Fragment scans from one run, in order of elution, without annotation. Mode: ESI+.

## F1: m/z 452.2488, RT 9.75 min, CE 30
(372.9924,65%) | (239.1501,69%) | (140.8338,56%) | (133.0858,100%) | (127.0270,58%) | (62.0698,55%)

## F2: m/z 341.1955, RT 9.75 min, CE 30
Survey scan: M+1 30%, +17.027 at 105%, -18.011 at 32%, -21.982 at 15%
(149.2172,100%) | (138.3692,96%) | (92.6006,86%) | (83.6827,91%) | (57.6416,82%) | (50.6831,97%) | (50.5076,85%)

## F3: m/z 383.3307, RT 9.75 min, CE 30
(383.3297,100%) | (246.7099,16%) | (109.4201,17%) | (93.9883,16%) | (74.8225,16%) | (64.7528,17%) | (62.7480,18%) | (51.9070,19%) | (51.8502,16%) | (50.2449,17%)

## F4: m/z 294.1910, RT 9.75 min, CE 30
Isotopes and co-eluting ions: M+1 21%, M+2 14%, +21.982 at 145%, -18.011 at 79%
(159.5982,88%) | (56.2560,95%) | (54.4441,100%)

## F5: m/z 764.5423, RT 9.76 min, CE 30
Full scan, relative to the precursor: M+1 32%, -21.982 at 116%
(764.5325,4%) | (654.9343,3%) | (617.2658,4%) | (592.5300,6%) | (570.5476,17%) | (195.0026,100%) | (184.0736,5%)

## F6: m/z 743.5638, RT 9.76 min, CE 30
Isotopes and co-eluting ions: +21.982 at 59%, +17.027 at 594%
(184.0732,100%)

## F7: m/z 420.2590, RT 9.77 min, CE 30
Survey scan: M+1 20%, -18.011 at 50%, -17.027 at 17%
(414.8622,92%) | (302.1251,86%) | (127.5183,90%) | (77.6183,90%) | (60.8170,100%)

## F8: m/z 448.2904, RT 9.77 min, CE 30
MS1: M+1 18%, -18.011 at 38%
(120.6667,20%) | (88.1118,100%) | (51.7830,20%)

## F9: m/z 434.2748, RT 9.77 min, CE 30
(313.7796,49%) | (195.1679,44%) | (118.9062,42%) | (97.0642,50%) | (88.1122,100%) | (74.0959,49%) | (59.0604,52%)

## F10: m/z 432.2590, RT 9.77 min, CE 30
(88.1121,100%) | (78.1980,25%) | (59.0601,35%) | (52.4131,27%)

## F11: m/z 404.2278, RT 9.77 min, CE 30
(141.6841,44%) | (104.3648,41%) | (103.2876,37%) | (88.1121,100%) | (75.5887,44%) | (67.1905,40%)

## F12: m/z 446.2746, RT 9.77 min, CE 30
(151.8672,31%) | (130.4712,32%) | (88.1119,100%) | (75.0874,33%) | (65.7542,34%) | (64.6051,31%)

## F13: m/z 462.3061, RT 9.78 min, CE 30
(357.0155,44%) | (268.7783,54%) | (261.2710,42%) | (241.2361,50%) | (113.0602,47%) | (88.1119,100%) | (56.0880,44%)

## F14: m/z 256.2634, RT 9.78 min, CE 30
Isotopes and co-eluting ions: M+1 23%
(256.2639,100%) | (193.7203,22%) | (178.4112,20%) | (168.9702,22%) | (131.3160,19%) | (110.1749,21%) | (97.3970,20%) | (69.0014,19%) | (51.1836,22%)

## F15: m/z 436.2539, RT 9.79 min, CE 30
(149.0232,100%) | (106.0398,12%) | (71.0854,22%) | (52.9766,13%)

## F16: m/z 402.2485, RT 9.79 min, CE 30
(237.1943,57%) | (211.9139,52%) | (102.1276,62%) | (88.1120,100%)

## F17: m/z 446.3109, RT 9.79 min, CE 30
(310.1301,31%) | (295.1744,29%) | (220.2818,30%) | (123.0791,37%) | (103.1248,28%) | (102.1269,42%) | (88.1120,100%) | (70.0163,28%) | (59.0602,35%)

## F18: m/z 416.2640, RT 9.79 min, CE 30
(398.1019,36%) | (329.9382,35%) | (153.1066,32%) | (127.0184,35%) | (88.1121,100%)

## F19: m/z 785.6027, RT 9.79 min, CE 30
(186.0777,24%) | (185.0767,36%) | (184.0732,100%) | (86.0965,5%)

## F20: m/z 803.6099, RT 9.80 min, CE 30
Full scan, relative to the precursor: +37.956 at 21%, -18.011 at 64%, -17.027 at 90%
(745.4774,44%) | (621.6072,5%) | (621.4849,90%) | (599.5071,28%) | (233.2571,4%) | (201.9622,4%) | (184.9650,4%) | (184.0732,32%) | (146.9816,100%) | (128.8755,4%) | (114.9493,4%) | (97.0114,4%) | (95.0857,4%) | (86.0961,30%)

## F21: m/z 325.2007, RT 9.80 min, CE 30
(284.5442,99%) | (258.7067,100%) | (123.0801,98%) | (59.7690,96%) | (57.6772,99%)

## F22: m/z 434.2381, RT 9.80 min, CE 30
(331.0007,54%) | (313.7535,49%) | (232.9420,49%) | (216.0390,50%) | (88.1118,100%) | (69.0552,52%) | (59.0601,61%)

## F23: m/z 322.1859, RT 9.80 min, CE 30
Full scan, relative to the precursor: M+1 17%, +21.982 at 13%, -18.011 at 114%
(292.3290,100%) | (125.0584,77%) | (70.5611,73%) | (69.6060,69%)

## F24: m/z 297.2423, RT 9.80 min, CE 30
(141.0972,97%) | (135.8830,95%) | (84.5523,86%) | (80.9462,100%) | (80.7167,86%) | (68.8001,91%)

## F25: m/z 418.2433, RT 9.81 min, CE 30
(228.1027,40%) | (198.8085,38%) | (88.1119,100%) | (74.0961,47%)

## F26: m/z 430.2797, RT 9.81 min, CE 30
(102.2798,33%) | (88.1559,32%) | (88.1119,100%) | (80.1842,40%) | (61.6111,35%)

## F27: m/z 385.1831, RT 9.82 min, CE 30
(305.7469,43%) | (150.1366,39%) | (109.0648,74%) | (104.9719,34%) | (97.0646,82%) | (88.1120,100%)

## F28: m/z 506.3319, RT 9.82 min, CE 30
(218.5543,41%) | (178.4264,43%) | (168.6786,40%) | (103.7430,39%) | (99.0440,59%) | (88.1119,100%)

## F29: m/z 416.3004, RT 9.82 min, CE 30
(88.1119,100%) | (79.7334,29%) | (76.1151,37%) | (65.1857,33%) | (61.2803,31%) | (53.3802,29%)

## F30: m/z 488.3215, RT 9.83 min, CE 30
(336.4970,38%) | (176.8851,32%) | (160.4709,33%) | (101.7174,35%) | (99.7484,39%) | (88.1119,100%) | (83.1823,34%) | (73.6172,40%) | (62.4741,36%) | (59.0606,38%)

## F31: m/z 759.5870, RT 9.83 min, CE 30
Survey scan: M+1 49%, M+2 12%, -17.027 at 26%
(739.8705,14%) | (641.5522,14%) | (637.3480,13%) | (570.5452,100%) | (345.8117,13%) | (185.0775,15%) | (184.0738,52%)

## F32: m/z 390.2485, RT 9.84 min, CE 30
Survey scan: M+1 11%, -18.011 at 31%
(149.0229,100%) | (115.0176,9%) | (88.1118,17%) | (71.0856,11%)

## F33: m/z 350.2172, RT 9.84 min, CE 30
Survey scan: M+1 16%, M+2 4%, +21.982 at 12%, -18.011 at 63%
(72.3874,100%) | (54.7073,97%) | (51.3955,98%)

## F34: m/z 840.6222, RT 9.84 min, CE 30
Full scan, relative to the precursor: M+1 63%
(564.7051,4%) | (336.0294,4%) | (327.1875,4%) | (184.0732,100%)

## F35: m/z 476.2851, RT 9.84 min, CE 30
(469.0388,64%) | (441.3314,71%) | (431.9142,63%) | (177.8315,62%) | (88.1123,79%) | (59.0604,100%)

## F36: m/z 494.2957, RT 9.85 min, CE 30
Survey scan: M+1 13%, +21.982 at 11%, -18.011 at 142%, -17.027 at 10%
(364.0668,100%) | (332.3308,89%) | (306.8959,85%)

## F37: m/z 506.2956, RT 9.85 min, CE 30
(147.8336,28%) | (128.9861,30%) | (123.0806,39%) | (105.9840,32%) | (97.0651,36%) | (88.1120,100%) | (81.0687,27%) | (79.1069,41%)

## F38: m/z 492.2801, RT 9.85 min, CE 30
(483.9426,43%) | (137.9461,43%) | (118.9960,41%) | (102.1274,100%) | (101.0598,60%) | (59.0603,69%)

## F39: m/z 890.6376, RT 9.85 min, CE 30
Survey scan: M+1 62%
(650.1284,8%) | (627.6689,8%) | (529.0631,8%) | (363.3929,9%) | (184.0732,100%)

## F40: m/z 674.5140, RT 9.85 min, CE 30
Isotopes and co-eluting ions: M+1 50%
(395.4236,36%) | (195.1381,100%) | (184.0726,35%) | (110.8648,30%) | (92.9426,31%)

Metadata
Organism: Caenorhabditis elegans
Acquired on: Thermo Orbitrap ID-X Tribrid
Sample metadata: genotype: osm-8(dr170) mutant; material: whole worms (day 1 adults); medium: NGM plates with OP50, 51 mM NaCl; method: positive mode lipidomics, C18; time: day 1 adult; chromatography: Reversed phase; Thermo Accucore Vanquish C18+ UHPLC (100 x 2.1mm, 1.5um)
Title: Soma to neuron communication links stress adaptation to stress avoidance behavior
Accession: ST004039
